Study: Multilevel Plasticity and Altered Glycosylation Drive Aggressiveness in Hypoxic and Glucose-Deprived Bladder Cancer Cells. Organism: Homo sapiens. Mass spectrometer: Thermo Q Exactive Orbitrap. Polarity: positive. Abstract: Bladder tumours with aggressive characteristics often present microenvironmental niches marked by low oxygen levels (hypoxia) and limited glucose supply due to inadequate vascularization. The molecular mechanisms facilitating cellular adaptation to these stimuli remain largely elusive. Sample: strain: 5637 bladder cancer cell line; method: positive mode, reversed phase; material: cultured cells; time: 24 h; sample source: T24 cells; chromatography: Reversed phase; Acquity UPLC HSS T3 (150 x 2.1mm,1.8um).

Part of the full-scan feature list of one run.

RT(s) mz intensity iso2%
277 126.0241 9.8e4 -
277 154.9405 9.5e4 -
277 117.0060 8.6e4 -
277 214.1801 7.9e4 -
277 98.5386 7.7e4 -
277 163.4909 7.5e4 -
277 127.9540 7.0e4 -
277 89.5298 6.5e4 -
277 149.0598 6.2e4 -
277 142.0036 6.2e4 -
278 157.0495 1.3e5 -
278 170.1539 1.0e5 -
278 401.8742 8.7e4 -
278 104.0091 8.5e4 -
278 193.1223 5.5e4 -
279 225.0293 8.1e4 -
279 178.9460 8.0e4 -
279 302.9139 8.0e4 -
279 225.1096 7.1e4 -
279 179.0719 7.0e4 -
279 157.9738 6.1e4 -
279 181.9777 5.3e4 -
280 136.0260 2.4e5 -
280 174.0917 2.1e5 -
280 136.0162 2.0e5 -
280 154.9835 1.4e5 -
280 219.9725 1.2e5 -
280 166.0225 8.4e4 -
280 182.9766 7.9e4 -
280 295.9684 7.6e4 -
280 124.0760 7.3e4 -
280 125.9816 7.3e4 -
280 103.0323 6.6e4 -
282 136.0633 2.3e5 -
282 83.0382 2.1e5 -
282 138.0279 1.1e5 -
282 83.0153 8.7e4 -
282 159.1168 7.5e4 -
283 195.9936 1.7e5 -
283 258.0648 1.0e5 -
283 134.0967 8.5e4 -
283 537.1659 8.2e4 -
283 114.1241 6.4e4 -
284 141.0508 1.5e5 -
284 417.8464 1.4e5 -
284 251.1253 1.3e5 -
284 205.9717 9.1e4 -
284 101.9848 8.6e4 -
284 108.0448 7.4e4 -
284 190.1590 6.8e4 -
284 140.1150 6.4e4 -
285 213.9829 6.9e4 -
285 610.1832 6.6e4 -
285 284.9481 6.3e4 -
287 329.9329 1.1e5 -
288 166.9548 7.3e4 -
288 109.0765 6.8e4 -
288 173.9294 6.2e4 -
289 148.4746 9.9e4 -
289 141.1273 6.8e4 -
290 155.9871 1.6e5 -
290 326.9205 1.5e5 -
290 154.9833 1.5e5 -
290 137.0001 1.1e5 -
290 117.9598 8.3e4 -
290 183.1380 7.7e4 -
290 219.1128 6.3e4 -
292 113.9687 2.3e5 -
292 113.9595 1.5e5 -
292 74.0330 8.6e4 -
292 172.9965 6.4e4 -
293 327.9182 2.9e5 -
293 255.9385 2.1e5 -
293 136.0163 2.0e5 -
293 136.0287 1.8e5 -
293 109.9897 1.3e5 -
293 233.9666 1.2e5 -
293 154.9989 1.2e5 -
293 110.0247 1.0e5 -
293 167.9820 8.8e4 -
293 130.0435 6.9e4 -
294 113.9569 2.9e5 -
294 154.9788 2.6e5 -
294 290.2688 2.1e5 -
294 110.0137 1.9e5 -
294 183.9855 1.8e5 -
294 125.9782 1.5e5 -
294 182.9706 1.4e5 -
294 102.0283 1.3e5 -
294 143.0296 1.2e5 -
294 98.5068 1.2e5 -
294 89.5025 1.0e5 -
294 138.0629 1.0e5 -
294 126.0055 9.7e4 -
294 114.0847 8.9e4 -
294 111.5412 8.7e4 -
294 84.0770 8.4e4 -
294 90.5215 8.4e4 -
294 81.5171 8.2e4 -
294 129.1275 8.0e4 -
